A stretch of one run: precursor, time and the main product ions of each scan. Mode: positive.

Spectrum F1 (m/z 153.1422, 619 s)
96.083 11
98.088 4
125.109 15
153.142 100

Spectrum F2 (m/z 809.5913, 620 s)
87.046 100
99.082 4
115.076 4
117.094 21
145.087 15
157.127 9
158.969 4
175.138 8
200.126 20
203.133 37
229.149 6
233.179 6
258.169 4
261.173 16
319.217 14
341.200 7
359.217 4
399.248 4
417.256 6
475.294 5
533.338 8
573.371 4
591.380 5
649.420 7
748.521 4
765.516 8
792.052 4
807.540 5

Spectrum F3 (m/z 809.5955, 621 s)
87.046 100
88.050 5
99.081 6
117.094 11
145.090 9
175.138 7
200.127 15
203.133 37
226.955 4
233.179 8
258.167 4
261.176 9
319.218 7
320.221 4
341.192 6
417.254 9
475.292 7
533.334 7
707.457 5
765.515 4
766.508 4
806.551 4
807.546 5

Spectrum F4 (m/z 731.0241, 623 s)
87.047 15
99.083 15
115.080 13
117.092 13
157.126 74
175.139 9
177.123 10
206.146 23
215.165 14
226.956 24
701.420 8
710.506 9
727.484 100
727.992 72
728.498 64
728.978 22
729.500 27

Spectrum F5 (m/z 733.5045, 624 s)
81.034 2
87.046 6
90.978 2
99.085 3
115.080 2
157.126 12
158.130 3
158.968 3
206.144 2
215.169 4
226.958 9
233.181 2
264.190 2
294.954 2
353.228 2
371.250 4
487.333 2
603.406 2
707.467 2
710.497 4
710.994 2
730.503 2
731.524 2
733.504 100

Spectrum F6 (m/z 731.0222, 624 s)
87.046 20
99.082 12
117.095 37
157.126 100
215.168 24
226.954 12
371.245 18
698.982 9
710.500 15
711.001 16
727.482 99
727.986 97
728.490 80
728.996 21
729.503 15

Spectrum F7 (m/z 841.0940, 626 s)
81.035 5
87.047 100
99.083 10
117.095 21
145.087 16
175.134 7
200.126 22
203.132 40
204.134 7
226.957 13
233.181 15
261.179 14
319.215 12
341.200 6
399.249 6
417.251 9
475.300 7
820.564 7
821.068 7
841.086 17

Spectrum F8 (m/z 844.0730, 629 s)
87.046 23
117.093 1
145.088 3
200.126 4
203.134 8
216.923 1
226.955 1
229.147 3
255.160 1
258.170 1
261.175 4
287.187 1
319.219 2
341.199 2
417.250 2
475.302 1
533.330 1
591.378 1
649.427 2
820.586 1
821.075 1
823.564 1
841.096 3
841.252 1
841.593 5
841.927 1
842.103 3
844.073 100

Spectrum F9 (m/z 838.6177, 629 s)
87.046 100
88.048 5
99.083 6
115.078 5
117.093 14
145.089 13
157.125 6
158.966 4
175.137 11
200.125 13
203.133 33
204.135 7
226.958 11
229.148 6
233.180 4
261.174 22
319.217 9
341.200 5
359.211 5
399.238 5
417.255 11
475.296 8
591.381 4
649.418 4
707.457 6
756.513 3
820.569 5
838.606 5

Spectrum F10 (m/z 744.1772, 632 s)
87.046 41
117.094 11
145.090 11
157.128 6
175.137 10
186.130 6
203.133 22
216.928 10
226.956 9
229.144 7
233.180 13
261.176 8
356.227 6
380.251 7
409.276 8
467.322 6
475.294 11
496.344 6
533.341 6
539.359 6
713.491 6
728.830 7
729.177 7
729.502 6
741.509 13
741.996 9
742.517 7
744.172 100

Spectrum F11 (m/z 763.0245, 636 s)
87.047 2
99.081 4
157.127 11
158.967 5
206.145 6
216.928 4
226.957 8
371.244 3
739.510 3
740.025 3
740.520 4
744.173 3
744.518 3
744.854 5
745.182 3
763.027 100

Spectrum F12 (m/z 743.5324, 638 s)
81.034 23
87.046 100
117.094 19
175.137 28
200.127 31
203.134 37
216.926 30
226.955 30
243.949 19
244.167 14
261.172 22
341.207 20
359.211 17
380.256 24
389.261 22
417.252 15
438.294 30
467.314 21
467.824 17
525.359 16
533.340 25
554.384 21
621.428 21
728.842 15
729.174 17
738.518 21
741.495 25

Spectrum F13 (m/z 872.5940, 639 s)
81.031 2
87.046 23
101.097 1
117.096 2
145.089 3
157.126 1
175.138 1
200.126 4
203.130 10
226.956 2
229.150 2
233.182 2
258.166 1
261.175 4
287.191 1
319.223 1
341.197 2
399.243 2
417.256 3
457.284 1
475.293 1
533.336 2
591.377 1
707.456 1
823.550 2
870.113 4
870.616 4
872.591 100

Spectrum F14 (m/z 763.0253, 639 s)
87.045 6
99.083 14
157.125 7
158.968 19
216.925 22
226.958 25
744.193 9
744.505 8
744.851 7
763.027 100

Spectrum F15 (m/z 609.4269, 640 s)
87.047 18
117.095 12
158.967 9
175.138 6
186.129 6
200.954 6
226.955 8
282.286 6
310.315 19
313.211 6
327.347 6
447.309 8
588.396 8
609.426 100

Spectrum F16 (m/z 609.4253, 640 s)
87.046 6
90.978 8
282.286 9
299.308 7
447.298 8
588.897 7
606.425 6
609.422 100

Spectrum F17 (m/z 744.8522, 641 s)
81.033 9
87.046 22
117.094 9
157.124 7
175.139 9
186.129 12
200.128 8
247.836 7
261.173 9
313.207 15
341.199 9
351.232 8
371.242 6
380.255 13
389.257 8
409.277 9
409.774 7
423.269 7
438.294 11
467.323 9
467.822 8
496.332 11
505.336 8
649.426 8
679.467 8
737.508 10
741.998 6
744.848 100

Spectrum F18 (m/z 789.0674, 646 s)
87.046 12
99.084 13
117.094 9
157.127 67
158.130 10
158.966 10
177.122 19
216.927 21
226.957 22
233.181 9
371.248 10
744.841 10
745.189 9
756.997 8
785.527 100
786.029 96
786.534 68
787.038 16
787.535 12

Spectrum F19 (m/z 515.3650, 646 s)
107.971 6
158.970 12
175.036 4
184.893 10
226.957 6
469.329 8
515.364 100

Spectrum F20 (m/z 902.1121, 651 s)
87.046 22
90.978 2
117.093 2
145.088 3
175.139 1
200.127 4
203.131 8
204.137 1
226.956 2
229.148 2
258.170 1
261.175 4
279.181 1
309.281 2
341.201 2
399.245 2
475.297 3
505.344 1
573.371 2
591.381 2
765.519 2
823.551 2
873.100 2
881.588 1
899.131 3
899.631 5
900.150 4
902.114 100

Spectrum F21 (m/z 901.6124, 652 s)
87.046 26
88.048 2
117.095 2
145.087 5
158.967 2
200.124 5
203.131 9
226.955 6
233.182 1
258.165 2
261.175 3
262.174 2
341.197 3
362.936 1
417.254 2
430.922 2
475.298 2
533.332 3
591.389 1
707.469 3
765.509 2
879.107 2
879.609 1
881.589 2
899.131 8
899.289 1
899.644 5
901.612 100

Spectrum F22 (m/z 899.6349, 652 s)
87.046 100
99.084 6
115.080 7
117.091 19
145.089 15
157.124 6
175.137 10
200.125 18
203.131 45
216.927 9
226.956 24
229.148 17
233.178 9
258.164 6
261.174 14
262.177 6
291.228 7
309.287 10
319.211 12
341.203 10
362.934 8
377.259 6
417.252 9
533.334 6
707.471 6
897.090 7
897.181 6
899.634 23

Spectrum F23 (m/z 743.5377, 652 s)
87.044 45
117.094 52
157.127 32
175.134 32
200.128 35
215.148 33
216.925 80
226.955 61
233.175 33
291.220 27
351.229 60
380.261 37
389.257 36
409.276 32
438.296 61
447.300 58
448.305 40
467.319 100
496.838 27
505.346 59
525.357 33
563.383 41
621.428 33
679.470 32
680.468 32
737.507 41
741.490 39
741.993 31

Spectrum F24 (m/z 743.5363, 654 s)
87.043 72
108.089 47
117.092 48
158.967 62
175.137 78
186.126 37
233.181 41
273.194 49
380.250 36
389.258 64
409.273 77
410.282 57
438.299 74
447.298 73
467.313 100
496.339 99
497.351 35
505.342 63
525.362 61
525.861 50
554.900 38
563.392 61
583.404 40
670.467 47
679.474 65
740.509 35
741.502 68
741.990 70

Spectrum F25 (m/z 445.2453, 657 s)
80.948 6
90.976 5
158.967 11
199.078 7
299.168 7
341.199 6
399.242 24
400.241 7
443.309 14
443.343 30
445.249 100

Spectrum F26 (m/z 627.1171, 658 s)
87.046 15
90.979 20
117.093 19
158.968 51
175.138 26
186.127 17
216.927 52
226.955 100
233.178 16
331.216 26
352.909 14
389.257 13
409.271 22
447.293 21
563.392 19
621.434 23
624.040 35
625.314 15
625.417 18

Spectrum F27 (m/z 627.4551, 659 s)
80.950 19
90.979 18
117.094 17
158.966 52
216.926 72
218.923 25
226.956 100
389.253 39
409.268 19
438.302 25
447.299 28
563.385 29
621.424 28
622.438 18
624.047 35
625.313 20
625.417 28
625.909 15

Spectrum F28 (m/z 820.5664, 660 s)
81.035 3
87.046 11
99.082 8
117.093 3
145.088 3
157.126 20
158.129 4
158.969 4
175.138 4
200.124 5
203.131 4
215.170 4
216.926 8
226.954 19
287.185 4
371.244 3
764.191 4
798.079 3
818.598 4
820.565 100

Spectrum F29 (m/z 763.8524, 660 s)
87.046 28
90.978 9
99.082 7
145.088 7
158.966 13
175.136 7
200.124 17
203.130 10
216.926 15
226.955 44
229.147 16
261.173 7
319.219 12
475.281 6
748.185 8
763.856 100

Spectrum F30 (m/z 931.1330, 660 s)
81.034 3
87.047 17
88.050 4
115.080 3
145.090 4
158.968 3
175.139 5
200.126 5
203.130 14
216.927 3
226.955 10
229.149 3
233.181 3
261.172 4
283.269 7
309.285 20
310.286 5
341.195 4
417.250 3
420.891 3
621.425 3
843.554 3
926.990 3
928.145 4
928.658 9
928.992 3
929.159 6
931.137 100

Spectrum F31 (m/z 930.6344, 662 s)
81.033 3
87.045 25
99.084 2
109.105 2
117.094 4
145.089 6
200.123 4
203.133 10
216.927 3
226.954 6
258.168 2
261.175 3
283.268 9
309.286 15
310.285 2
319.219 3
341.196 3
417.239 3
420.881 3
475.296 3
591.364 2
926.656 3
926.978 4
927.319 2
928.156 9
928.642 3
929.001 3
930.635 100

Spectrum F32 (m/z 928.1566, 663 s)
87.046 100
117.093 17
145.088 11
157.125 7
200.127 18
203.133 42
216.926 13
226.953 20
229.147 15
233.176 11
255.165 10
258.169 7
261.176 11
283.268 28
284.270 15
309.282 50
310.289 17
319.221 8
341.204 7
417.255 8
457.285 7
591.392 8
707.473 14
923.201 8
926.314 8
926.656 12
928.152 30

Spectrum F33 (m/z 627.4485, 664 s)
90.978 31
157.125 18
158.967 100
216.927 77
226.957 85
352.809 14
380.258 15
389.248 16
438.796 17
447.297 37
525.361 17
560.499 22
621.432 15
624.040 21
625.410 24

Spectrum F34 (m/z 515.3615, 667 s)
90.979 11
158.968 11
184.892 5
226.957 6
243.943 6
515.361 100

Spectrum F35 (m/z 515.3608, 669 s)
158.967 9
184.891 5
226.956 7
256.263 5
469.309 8
515.360 100

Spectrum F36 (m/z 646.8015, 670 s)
87.046 100
158.966 73
175.138 49
226.955 89
389.255 41
447.297 68
448.302 41
554.369 40
611.407 40
643.438 46

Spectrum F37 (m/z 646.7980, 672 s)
87.045 50
90.978 56
99.082 58
115.077 43
158.969 57
164.924 82
175.135 45
200.128 46
216.925 51
226.954 100
313.207 39
409.767 38
438.293 42
467.319 73
505.343 81
563.377 49
621.436 52
632.105 44

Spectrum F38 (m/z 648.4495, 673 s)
87.045 7
90.978 4
158.966 6
164.923 5
175.138 3
226.954 9
232.910 3
233.179 3
313.200 3
331.210 3
371.253 3
380.253 4
389.254 9
409.274 4
438.295 6
438.792 2
447.296 4
467.312 3
496.331 3
545.379 2
563.379 4
621.428 5
623.431 2
632.431 3
632.763 3
646.441 11
646.936 9
648.450 100

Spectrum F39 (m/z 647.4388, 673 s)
87.046 11
117.093 5
158.967 8
164.926 5
175.137 7
216.930 7
218.926 3
226.958 5
243.944 4
331.212 3
351.232 6
371.254 5
380.256 4
389.252 6
409.275 4
409.772 5
447.300 9
467.320 5
505.334 4
525.364 4
563.379 8
621.429 7
632.440 7
647.437 100

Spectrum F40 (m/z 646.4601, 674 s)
87.044 39
117.092 100
157.110 39
158.969 42
164.922 72
216.927 38
226.956 55
233.179 50
313.200 57
389.256 89
409.768 53
447.300 83
467.317 51
505.340 75
506.352 55
525.365 43
533.337 36
563.386 50
564.391 47
621.426 71
622.437 58
632.105 55
632.427 49
632.486 53

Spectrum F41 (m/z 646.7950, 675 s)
87.046 100
117.093 54
158.971 56
164.925 50
175.131 33
200.126 62
203.135 34
218.922 34
226.954 90
233.174 31
380.250 41
389.255 63
390.258 35
409.272 50
409.778 39
438.294 72
447.301 83
467.312 74
496.336 37
505.340 52
563.375 34
621.427 77
632.104 34
632.435 37
632.768 33

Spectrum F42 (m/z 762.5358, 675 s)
87.047 50
90.977 15
158.128 15
158.967 41
175.137 20
200.127 28
203.127 27
215.155 13
216.926 40
226.955 100
233.175 14
352.903 25
362.930 15
389.257 13
409.267 20
417.244 18
420.889 19
438.294 25
447.299 16
525.356 19
727.481 15
727.986 15
748.194 16
748.521 19
759.840 15

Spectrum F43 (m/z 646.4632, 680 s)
157.123 41
158.968 80
164.924 65
175.137 45
216.925 78
226.957 47
380.248 69
389.252 41
409.263 44
409.774 41
438.294 52
438.791 40
447.297 71
505.336 42
525.361 38
563.370 42
621.425 100
643.475 34

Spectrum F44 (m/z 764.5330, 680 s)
87.047 7
90.980 4
115.077 6
117.094 6
157.127 5
158.967 16
175.137 5
186.127 9
216.926 7
218.923 6
226.957 27
229.146 7
273.196 4
342.223 5
438.290 12
447.301 8
467.321 10
496.331 9
525.355 4
621.420 4
679.459 4
727.489 4
737.515 5
748.860 4
762.524 13
763.013 12
764.536 100

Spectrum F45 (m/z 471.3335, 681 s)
135.002 6
468.547 10
469.315 5
471.336 100

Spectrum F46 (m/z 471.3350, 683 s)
135.005 10
468.545 6
469.328 5
471.334 100

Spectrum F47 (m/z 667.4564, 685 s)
87.045 24
90.978 14
145.088 5
158.967 46
200.124 5
226.955 58
227.954 5
313.205 5
371.241 6
648.456 8
651.780 6
652.122 8
667.453 100

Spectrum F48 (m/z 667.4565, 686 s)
87.045 21
90.979 8
145.095 4
158.966 23
186.129 3
203.129 6
226.954 36
311.300 3
313.204 3
319.212 4
380.250 5
399.241 5
438.792 3
467.822 4
515.332 3
539.856 4
621.422 6
626.417 4
651.442 5
651.772 4
652.127 3
655.527 3
667.457 100

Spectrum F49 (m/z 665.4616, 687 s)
87.045 48
90.977 11
117.095 11
157.129 13
158.967 61
184.892 9
203.129 27
226.956 100
255.160 8
323.219 8
351.230 8
417.257 11
429.293 13
438.293 14
447.299 8
475.290 12
533.329 9
563.402 10
621.429 14
651.438 12
652.099 8
662.438 13
663.430 17
663.477 12
665.463 8

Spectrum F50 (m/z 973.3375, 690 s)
97.103 2
109.106 3
135.119 4
226.957 13
265.259 7
283.269 4
291.269 3
309.283 100
310.288 20
311.290 2
362.930 3
430.909 3
481.264 3
745.532 3
789.545 2
833.560 2
949.674 6
949.984 6
950.326 8
950.674 2
970.361 2
971.663 2
973.342 37

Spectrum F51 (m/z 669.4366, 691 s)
87.045 5
90.977 3
158.967 12
226.954 16
380.249 2
651.442 2
651.786 5
652.124 3
666.778 62
667.113 81
667.456 100
667.795 99
669.439 22

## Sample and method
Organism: Mus musculus
Acquired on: maXis
Preparation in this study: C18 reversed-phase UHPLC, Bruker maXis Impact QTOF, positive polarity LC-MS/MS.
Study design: Untargeted LC-MS/MS metabolomics of mouse samples from a study of type I and type II natural killer T cells in non-alcoholic steatohepatitis.
Method: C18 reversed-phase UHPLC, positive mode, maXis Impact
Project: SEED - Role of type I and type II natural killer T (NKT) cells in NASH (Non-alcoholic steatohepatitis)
